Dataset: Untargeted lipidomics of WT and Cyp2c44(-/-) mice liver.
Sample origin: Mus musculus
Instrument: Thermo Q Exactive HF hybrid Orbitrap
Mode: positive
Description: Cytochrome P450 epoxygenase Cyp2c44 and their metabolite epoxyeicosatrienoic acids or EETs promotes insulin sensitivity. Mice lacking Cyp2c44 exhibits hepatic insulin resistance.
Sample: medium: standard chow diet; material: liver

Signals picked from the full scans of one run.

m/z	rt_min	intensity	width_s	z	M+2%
829.7997	10.10	4.7e6	6	1	-
575.5026	10.10	3.9e6	8	1	-
868.4090	10.10	3.7e6	8	-	-
218.9501	10.10	3.4e6	7	-	-
212.1952	10.10	3.3e6	6	-	-
212.4394	10.10	2.8e6	6	-	-
549.4859	10.10	2.1e6	5	1	-
212.4460	10.10	1.9e6	6	-	-
857.7608	10.10	1.4e6	6	-	-
205.6849	10.10	1.4e6	4	-	-
774.7319	10.10	1.4e6	5	-	-
886.8602	10.13	1.0e7	4	1	-
523.4502	10.13	6.1e6	5	1	-
940.8304	10.13	5.8e6	4	1	-
369.3511	10.13	4.1e6	5	1	-
912.8760	10.13	3.6e6	4	1	-
964.8292	10.13	2.8e6	3	1	-
922.7848	10.13	2.4e6	4	-	-
231.7001	10.13	1.2e6	4	-	-
810.7557	10.15	1.1e7	3	1	20
860.8460	10.15	6.1e6	4	1	-
1004.8655	10.15	5.0e6	4	1	-
882.7935	10.15	3.0e6	4	-	-
966.8496	10.15	1.7e6	5	-	-
1067.9386	10.15	1.5e6	4	-	-
232.2037	10.15	1.4e6	3	-	-
225.7000	10.16	5.5e6	5	-	-
603.5336	10.16	4.7e6	6	1	-
225.7072	10.16	3.6e6	5	-	-
225.9508	10.16	3.4e6	5	-	-
225.9580	10.16	2.4e6	5	-	-
300.9872	10.16	1.6e6	6	-	-
219.1964	10.18	8.6e6	6	-	-
219.2033	10.18	5.6e6	6	-	-
219.4472	10.18	5.4e6	6	-	-
219.4541	10.18	3.3e6	6	-	-
870.3907	10.18	3.0e6	3	-	-
577.5179	10.20	9.0e6	6	1	-
776.7521	10.20	3.7e6	4	1	-
802.7668	10.20	2.8e6	5	-	-
1081.9641	10.20	1.8e6	6	1	-
1550.3886	10.20	1.3e6	4	1	-
1523.3635	10.20	1.1e6	5	1	-
212.6925	10.21	5.5e6	6	2	-
212.6991	10.21	4.2e6	6	2	-
750.7354	10.21	3.5e6	4	1	-
212.9433	10.21	3.1e6	6	-	-
212.9499	10.21	2.5e6	6	-	-
980.8628	10.23	7.5e6	6	1	-
942.8477	10.23	7.2e6	4	1	-
551.5018	10.23	4.7e6	5	1	-
914.8892	10.23	3.5e6	4	1	-
690.6196	10.23	3.2e6	4	1	-
884.8057	10.23	2.2e6	6	1	-
858.7934	10.23	1.2e6	9	-	-
860.8080	10.25	1.0e7	3	1	-
888.8756	10.25	8.5e6	5	1	-
936.8397	10.25	3.1e6	5	1	-
1525.3815	10.25	3.0e6	4	-	-
822.7568	10.25	2.6e6	10	-	-
1515.3946	10.25	2.2e6	6	-	-
222.7002	10.25	1.5e6	4	-	-
640.6035	10.26	1.1e7	3	1	-
1263.1687	10.26	9.8e6	3	1	43
692.6348	10.26	8.4e6	5	1	-
834.7931	10.26	8.1e6	3	1	-
982.8789	10.26	7.8e6	10	-	-
386.3775	10.26	4.4e6	3	-	-
886.8227	10.26	3.9e6	8	1	-
910.8248	10.26	3.8e6	5	1	-
808.7758	10.26	3.6e6	3	1	-
1580.4313	10.26	3.5e6	3	-	-
1341.2162	10.26	2.8e6	3	1	-
968.8648	10.26	1.4e6	7	1	-
1553.4151	10.27	8.1e6	4	1	68
1006.8777	10.27	3.7e6	8	1	-
934.8621	10.27	3.5e6	5	-	-
938.8535	10.27	2.6e6	10	1	-
232.7077	10.27	2.4e6	4	-	-
1032.8931	10.27	1.7e6	5	1	-
232.7152	10.27	1.6e6	4	-	-
232.9585	10.27	1.6e6	4	-	-
744.6645	10.27	1.4e6	4	-	-
931.9627	10.27	1.4e6	4	-	-
631.5660	10.27	1.1e6	4	-	-
232.9660	10.27	1.1e6	4	-	-
1527.3975	10.29	6.4e6	5	1	60
226.2040	10.29	6.1e6	5	2	-
226.2111	10.29	4.3e6	5	2	-
226.4547	10.29	3.8e6	5	-	-
605.5491	10.29	3.6e6	5	1	-
226.4619	10.29	2.6e6	5	-	-
804.7828	10.31	5.4e6	5	1	19
219.7003	10.31	5.2e6	5	-	-
912.8386	10.31	3.7e6	7	1	-
219.7072	10.31	3.7e6	5	-	-
219.9512	10.31	3.1e6	5	-	-
219.9580	10.31	2.3e6	5	-	-
830.7993	10.31	1.8e6	6	1	-
541.4605	10.32	9.8e6	7	1	8
778.7656	10.32	5.6e6	5	1	25
1008.8954	10.32	2.8e6	7	1	-
1516.4002	10.32	2.3e6	5	-	-
579.5338	10.32	2.0e6	5	1	-
1541.4076	10.32	1.3e6	6	1	-
983.8818	10.34	4.8e6	8	-	-
970.8799	10.34	3.0e6	7	1	-
429.3721	10.34	2.9e6	12	-	-
916.9079	10.34	2.0e6	4	1	-
654.6186	10.34	1.5e6	4	-	-
1065.9199	10.34	1.3e6	4	-	-
888.8398	10.35	9.3e6	4	1	-
866.8192	10.35	8.1e6	4	1	18
964.8686	10.35	2.7e6	4	1	-
1082.9462	10.35	2.4e6	5	1	30
1010.9075	10.35	2.2e6	5	1	-
914.8562	10.37	2.8e6	7	1	-
940.8685	10.37	2.5e6	7	1	-
563.5398	10.37	2.5e6	3	-	-
1034.9118	10.37	1.3e6	9	1	-
810.7924	10.38	6.7e6	4	1	-
694.6511	10.38	3.2e6	4	1	-
537.5233	10.38	1.3e6	4	-	-
233.2118	10.38	1.2e6	7	-	-
1302.2025	10.40	5.6e6	4	1	49
1557.4454	10.40	2.4e6	4	1	65
287.2730	10.40	1.7e6	5	-	-
233.2263	10.40	1.4e6	5	-	-
215.1794	10.40	1.4e6	5	-	-
219.2106	10.40	1.3e6	5	-	-
329.8027	10.40	1.3e6	3	-	-
330.0535	10.40	1.2e6	3	-	-
1019.9529	10.41	7.8e6	4	1	31
243.2107	10.41	4.0e6	5	1	-
257.2262	10.41	2.6e6	4	-	-
203.1793	10.41	1.9e6	5	-	-
259.2420	10.41	1.5e6	5	-	-
229.1950	10.41	1.3e6	4	-	-
247.2420	10.41	1.2e6	4	-	-
301.2888	10.41	1.1e6	4	-	-
881.8381	10.43	9.2e6	5	-	-
1276.1901	10.43	5.2e6	4	1	40
1300.2600	10.43	4.4e6	4	1	-
850.8250	10.43	1.1e6	4	-	-
946.8804	10.44	1.1e7	5	1	-
972.8959	10.44	4.5e6	5	1	-
1333.2466	10.44	3.0e6	5	1	57
680.4816	10.44	2.3e6	108	1	-
663.4547	10.44	2.1e6	100	1	-
858.8291	10.44	1.6e6	5	1	-
369.2272	10.44	1.2e6	11	-	-
1307.2321	10.46	7.4e6	4	1	53
916.8716	10.46	7.2e6	5	1	-
1281.2172	10.46	4.6e6	4	1	46
806.7977	10.46	3.9e6	5	1	18
832.8135	10.46	3.7e6	5	1	-
1127.0612	10.46	3.4e6	4	1	37
682.6509	10.46	3.1e6	4	1	-
419.3153	10.46	2.5e6	106	-	-
942.8860	10.46	2.3e6	8	1	-
656.6354	10.46	1.5e6	5	-	-
391.2841	10.46	1.2e6	108	-	-
433.3310	10.46	1.2e6	114	-	-
1012.9272	10.47	3.6e6	6	1	-
1098.9423	10.47	1.5e6	5	1	-
846.8284	10.49	1.1e6	4	-	-
838.8246	10.50	8.8e6	4	1	17
1000.9276	10.52	1.8e6	5	1	-
974.9119	10.54	5.1e6	6	1	26
1349.2789	10.54	3.0e6	4	1	54
696.6668	10.54	2.6e6	5	-	-
909.8697	10.54	2.5e6	5	-	-
878.8572	10.54	1.2e6	5	-	-
1323.2635	10.55	1.0e7	4	1	47
447.3465	10.55	9.7e6	123	-	-
948.8963	10.55	4.6e6	5	1	22
670.6512	10.55	3.6e6	4	1	-
944.9023	10.55	3.2e6	5	1	-
860.8456	10.55	2.9e6	5	1	-
380.2279	10.55	1.5e6	105	-	-
461.3622	10.55	1.3e6	125	-	-
338.3417	10.55	1.2e6	38	-	-
918.8876	10.57	8.2e6	5	1	21
834.8296	10.57	4.5e6	4	1	17
378.2122	10.57	4.4e6	107	-	-
1014.9436	10.57	4.3e6	5	1	-
1090.9531	10.57	2.8e6	5	1	-
436.2539	10.57	1.3e6	106	-	-
892.8719	10.59	1.0e7	4	1	22
1064.9386	10.59	4.4e6	5	1	-
870.7567	10.59	1.4e6	44	-	-
866.8565	10.60	4.9e6	5	1	-
921.7761	10.60	2.1e6	43	-	-
808.8139	10.60	1.6e6	5	-	-
848.8421	10.60	1.4e6	4	-	-
541.4613	10.62	2.7e6	8	-	-
946.7870	10.64	1.4e6	48	1	-
920.7725	10.65	3.0e6	48	-	-
896.7720	10.65	2.2e6	44	1	-
1052.9386	10.65	1.6e6	5	1	-
946.9177	10.67	2.4e6	5	1	-
862.8607	10.67	1.8e6	5	1	-
1042.9753	10.67	1.2e6	4	1	-
1092.9677	10.69	5.2e6	4	1	-
920.9030	10.69	2.8e6	5	1	-
336.2018	10.69	2.5e6	106	-	-
203.2197	10.69	2.2e6	123	-	-
376.2330	10.69	1.9e6	107	-	-
1016.9591	10.69	1.7e6	5	1	-
418.2432	10.69	1.1e6	106	-	-
1049.9280	10.70	4.8e6	5	1	29
793.6872	10.70	2.2e6	12	1	20
990.9438	10.72	1.4e6	5	1	-
922.7870	10.74	3.8e6	44	1	-
448.3499	10.74	3.0e6	122	-	-
948.8020	10.74	1.4e6	47	1	-
420.2590	10.74	1.3e6	106	-	-
820.7411	10.74	1.1e6	42	-	-
872.7724	10.76	7.7e6	45	1	-
898.7873	10.76	4.1e6	46	1	-
846.7567	10.76	2.8e6	44	1	-
1080.9681	10.76	2.7e6	5	1	26
297.2425	10.76	1.3e6	126	-	-
635.5451	10.79	1.3e6	109	-	-
1064.9385	10.81	2.4e6	5	1	-
1094.9832	10.82	9.5e6	5	1	35
686.5730	10.84	1.1e6	109	-	-
610.5416	10.86	5.4e6	105	1	-
636.5572	10.86	4.4e6	105	-	-
638.5729	10.86	3.4e6	110	-	-
634.5417	10.86	3.0e6	108	-	-
835.6060	10.86	2.0e6	97	-	-
766.5373	10.86	1.7e6	88	1	-
613.5607	10.86	1.6e6	101	1	-
684.5573	10.88	1.7e6	99	-	-
785.5900	10.88	1.5e6	101	-	-
1099.0376	10.88	1.2e6	5	1	-
759.5747	10.90	6.5e6	103	-	-
809.5889	10.90	1.1e6	97	-	-
806.5713	10.91	9.3e6	97	-	-
761.5900	10.91	3.6e6	99	-	-
768.5556	10.91	3.1e6	92	1	-
1092.9683	10.91	2.8e6	5	1	-
1399.3108	10.91	2.4e6	4	1	63
354.2853	10.93	1.5e6	113	-	-
904.5932	10.93	1.4e6	79	1	24
639.5764	10.95	1.5e6	103	-	-
792.5553	10.96	3.6e6	87	-	-
682.5417	10.96	1.4e6	94	-	-
740.5242	10.96	1.1e6	85	-	-
782.5713	10.98	7.4e6	99	-	-
764.5242	10.98	4.7e6	85	1	-
807.5747	10.98	4.5e6	101	1	-
784.5855	10.98	3.4e6	98	-	-
790.5389	11.02	1.5e6	90	-	-
788.6142	11.02	1.4e6	99	-	-
734.5709	11.02	1.3e6	98	-	-
392.2279	11.04	1.9e6	107	-	-
832.5867	11.04	1.3e6	99	1	-
1094.9838	11.07	3.4e6	5	1	-
612.5573	11.10	3.8e6	109	-	-
783.5747	11.10	3.6e6	98	-	-
786.6024	11.12	5.7e6	98	1	-
810.6024	11.12	4.4e6	96	1	30
762.5945	11.12	1.1e6	96	-	-
760.5859	11.14	8.2e6	99	-	-
793.5590	11.14	1.8e6	91	-	-
348.2017	11.14	1.6e6	106	-	-
834.6025	11.16	3.9e6	94	-	-
813.6879	11.16	1.2e6	112	-	-
306.1912	11.23	1.3e6	116	-	-
214.0895	11.24	3.6e6	115	-	-
662.5730	11.28	2.1e6	131	-	-
334.1861	11.32	3.8e6	105	-	-
637.5607	11.32	1.9e6	105	-	-
278.1600	11.86	1.2e6	104	-	-
290.1599	12.01	2.3e6	121	-	-
322.1862	12.01	1.7e6	107	-	-
318.1913	12.03	3.6e6	120	1	-
304.1756	12.03	2.0e6	126	1	-
438.2921	12.03	1.9e6	73	1	-
320.2069	12.03	1.4e6	106	-	-
403.4256	12.03	1.3e6	82	-	-
362.2173	12.06	3.3e6	115	-	-
374.2172	12.06	1.1e6	108	-	-
467.4684	12.19	5.4e6	6	1	-
226.9517	12.19	4.4e6	7	-	-
469.4841	12.19	4.4e6	6	1	-
242.9257	12.19	1.4e6	6	-	-
362.9266	12.19	1.2e6	7	-	-
430.9138	12.19	1.1e6	6	-	-
203.2232	12.21	9.3e6	6	1	-
441.4528	12.21	7.3e6	6	1	-
465.4527	12.21	4.8e6	6	1	-
259.2496	12.21	4.2e6	5	-	-
439.4371	12.21	1.3e6	5	-	-
513.4526	12.21	1.1e6	5	-	-
261.2289	12.23	3.5e6	11	1	-
378.2122	13.93	3.0e6	84	1	-
